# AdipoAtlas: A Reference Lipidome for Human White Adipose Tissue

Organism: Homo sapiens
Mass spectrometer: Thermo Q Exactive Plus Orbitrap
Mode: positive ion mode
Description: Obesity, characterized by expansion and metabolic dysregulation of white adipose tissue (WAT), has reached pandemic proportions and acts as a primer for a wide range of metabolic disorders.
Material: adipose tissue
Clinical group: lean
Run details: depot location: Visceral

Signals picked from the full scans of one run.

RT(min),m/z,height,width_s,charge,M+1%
18.69,636.556,5.0e7,8,1,42
18.69,615.496,3.6e7,12,1,41
18.69,575.503,1.4e7,9,1,42
18.69,601.519,6.4e6,8,1,43
18.70,641.511,2.5e7,11,1,39
18.70,752.558,2.4e7,8,1,46
18.70,772.622,9.3e6,11,1,55
18.70,100.076,7.2e6,42,-,-
18.71,144.982,6.5e6,5,-,-
18.76,746.606,3.0e7,19,1,47
18.79,720.590,1.5e7,18,1,43
18.82,158.027,1.5e7,12,-,-
18.86,770.605,1.5e7,20,1,46
18.86,796.621,9.9e6,16,1,51
18.91,144.982,6.8e6,13,-,-
18.95,728.559,1.2e7,10,1,45
18.96,198.185,1.3e7,27,-,-
18.97,144.982,6.5e6,4,-,-
19.01,158.027,1.4e7,8,1,7
19.02,833.650,6.6e6,11,-,-
19.05,144.982,6.1e6,3,-,-
19.07,811.668,2.9e7,14,1,52
19.07,586.541,6.1e6,12,1,38
19.09,781.619,8.5e6,14,1,49
19.09,814.632,8.3e6,18,-,-
19.12,759.637,5.5e7,13,1,47
19.15,761.644,6.1e6,12,-,-
19.16,811.601,8.3e6,22,-,-
19.18,158.027,1.6e7,32,-,-
19.20,788.616,1.9e8,15,1,49
19.20,762.600,3.2e7,15,1,46
19.20,810.598,1.6e7,22,-,-
19.21,786.656,8.1e6,17,1,26
19.26,785.653,1.6e7,18,-,-
19.34,100.076,6.2e6,4,-,-
19.44,144.982,6.8e6,12,-,-
19.49,198.185,1.3e7,32,-,-
19.55,643.527,2.7e7,13,1,42
19.55,799.668,8.1e6,12,-,-
19.55,647.540,7.2e6,11,-,-
19.55,144.982,6.6e6,18,-,-
19.59,577.519,7.3e7,9,1,42
19.59,603.534,2.6e7,8,1,41
19.59,646.537,1.9e7,11,-,-
19.59,606.544,1.8e7,8,1,41
19.60,612.556,1.7e8,10,1,41
19.60,638.572,9.1e7,9,1,44
19.60,641.582,6.8e7,9,1,39
19.60,662.571,6.5e6,9,1,44
19.60,595.530,6.5e6,9,1,42
19.61,551.503,1.9e7,9,1,37
19.61,342.299,6.0e6,9,1,21
19.62,158.027,1.5e7,5,-,-
19.64,313.273,1.8e7,10,1,19
19.65,617.511,4.7e7,14,1,41
19.65,586.540,2.3e7,11,1,40
19.65,339.289,1.8e7,10,-,-
19.65,591.496,6.8e6,14,1,42
19.68,158.027,1.5e7,5,-,-
19.73,578.587,2.5e7,10,1,44
19.79,773.653,8.3e6,13,1,47
19.84,144.982,6.6e6,15,-,-
19.85,198.185,1.3e7,13,-,-
19.85,730.574,6.2e6,10,1,42
19.87,214.090,2.5e8,68,-,-
19.91,772.621,7.2e6,18,1,49
19.92,198.185,1.3e7,25,-,-
20.02,100.076,6.3e6,42,-,-
20.04,835.666,2.9e7,15,1,54
20.09,813.684,1.5e8,13,1,52
20.19,158.027,1.6e7,7,-,-
20.32,787.668,9.2e7,12,1,49
20.32,809.650,1.8e7,18,1,50
20.35,198.185,1.2e7,5,-,-
20.40,158.027,1.6e7,17,-,-
20.43,198.185,1.3e7,11,-,-
20.61,654.616,7.1e6,9,1,45
20.62,144.982,6.4e6,25,-,-
20.62,632.634,1.5e7,9,1,47
20.68,100.076,6.4e6,61,-,-
20.69,645.543,1.5e7,10,1,42
20.69,640.587,1.1e7,11,1,43
20.70,158.027,1.6e7,3,-,-
20.80,606.618,1.4e7,9,1,45
20.81,158.027,1.6e7,10,-,-
20.82,214.090,2.6e8,60,-,-
20.90,158.027,1.5e7,3,-,-
20.91,801.684,2.4e7,14,1,49
20.91,823.666,6.9e6,13,1,50
20.91,670.611,6.7e6,10,1,46
20.91,144.982,6.1e6,11,-,-
20.98,198.185,1.3e7,29,-,-
21.01,158.027,1.6e7,7,-,-
21.10,144.982,6.1e6,13,-,-
21.16,158.027,1.6e7,6,-,-
21.17,214.090,2.6e8,10,-,-
21.25,198.185,1.4e7,38,-,-
21.27,144.982,6.0e6,5,-,-
21.35,158.027,1.7e7,7,-,-
21.38,815.700,3.8e7,15,1,52
21.38,837.682,1.3e7,14,1,51
21.42,214.090,2.6e8,15,-,-
21.42,158.027,1.7e7,4,-,-
21.56,214.090,2.7e8,4,-,-
21.56,158.027,1.7e7,5,-,-
21.59,214.090,2.6e8,3,-,-
21.64,214.090,2.5e8,4,-,-
21.69,158.027,1.6e7,3,-,-
21.80,214.090,2.6e8,10,-,-
21.83,198.185,1.4e7,18,-,-
21.83,100.076,7.8e6,59,-,-
21.84,158.027,1.7e7,8,-,-
22.01,805.706,7.9e6,10,1,58
22.07,198.185,1.4e7,34,1,14
22.07,100.076,7.1e6,24,-,-
22.09,214.090,2.7e8,11,-,-
22.09,158.027,1.7e7,5,1,7
22.14,158.027,1.7e7,2,-,-
22.18,158.027,1.8e7,3,-,-
22.26,214.090,2.7e8,4,-,-
22.35,158.027,1.8e7,6,-,-
22.41,686.642,8.4e6,8,1,47
22.42,214.090,2.6e8,3,-,-
22.46,158.027,1.7e7,4,-,-
22.55,214.090,2.6e8,3,-,-
22.60,158.027,1.8e7,6,-,-
22.60,198.185,1.4e7,64,-,-
22.60,100.076,7.0e6,24,-,-
22.77,158.027,1.7e7,3,-,-
22.81,158.027,1.8e7,2,-,-
22.87,214.090,2.8e8,5,-,-
22.92,214.090,2.7e8,2,-,-
22.92,100.076,6.0e6,6,-,-
22.95,214.090,2.8e8,2,-,-
22.95,141.000,6.0e6,11,-,-
22.96,158.027,1.9e7,8,1,7
23.05,766.691,7.5e6,8,1,55
23.10,158.027,1.8e7,2,-,-
23.11,214.090,2.8e8,11,-,-
23.12,818.723,9.5e6,9,1,55
23.12,792.707,7.5e6,11,1,56
23.16,158.027,1.8e7,6,-,-
23.18,100.076,6.5e6,21,-,-
23.22,214.090,2.8e8,5,-,-
23.23,158.027,2.0e7,2,-,-
23.23,141.000,6.0e6,4,-,-
23.31,214.090,2.8e8,4,-,-
23.31,158.027,1.8e7,4,1,7
23.38,214.090,2.8e8,4,-,-
23.38,231.116,1.2e7,540,-,-
23.43,158.027,1.9e7,9,-,-
23.53,100.076,6.0e6,30,-,-
23.56,214.090,2.9e8,13,-,-
23.56,158.027,1.9e7,9,-,-
23.60,820.739,3.2e7,11,1,56
23.61,794.723,2.6e7,7,1,51
23.64,846.754,4.1e7,9,1,61
23.64,198.185,1.1e7,3,-,-
23.69,198.185,1.0e7,3,-,-
23.71,898.785,2.3e7,8,1,62
23.72,158.027,1.6e7,3,-,-
23.73,872.770,3.7e7,12,1,63
23.83,214.090,2.8e8,8,-,-
23.83,198.185,1.1e7,28,-,-
23.94,158.027,1.9e7,8,-,-
23.99,214.090,2.8e8,4,-,-
24.03,924.801,7.8e6,9,1,66
24.08,214.090,2.9e8,23,-,-
24.08,158.027,1.8e7,6,-,-
24.13,848.770,7.3e7,13,1,60
24.18,900.801,5.9e7,11,1,64
24.18,822.754,4.7e7,9,1,57
24.20,874.785,1.4e8,9,1,61
24.21,879.740,9.7e6,11,1,63
24.21,796.738,9.7e6,8,1,57
24.26,198.185,1.1e7,10,-,-
24.26,100.076,6.0e6,11,-,-
24.39,158.027,1.9e7,17,-,-
24.44,862.785,9.1e6,10,1,61
24.46,836.770,6.3e6,10,1,59
24.48,100.076,6.1e6,23,-,-
24.49,214.090,2.7e8,4,-,-
24.52,158.027,2.1e7,5,1,6
24.53,214.090,3.0e8,17,-,-
24.55,158.027,1.8e7,2,1,7
24.60,907.772,6.2e6,9,1,66
24.62,141.000,6.0e6,10,-,-
24.66,902.817,8.3e7,11,1,61
24.66,905.826,1.6e7,10,1,50
24.74,876.801,2.0e8,10,1,61
24.74,881.756,9.1e6,12,1,65
24.81,850.785,6.4e7,10,1,58
24.83,158.027,1.8e7,12,-,-
24.84,214.090,2.7e8,5,-,-
24.87,824.770,1.1e7,9,1,53
24.88,158.027,1.8e7,2,-,-
24.95,214.090,2.9e8,6,-,-
24.95,158.027,1.9e7,5,1,7
24.95,141.000,6.0e6,2,-,-
25.03,214.090,2.9e8,5,-,-
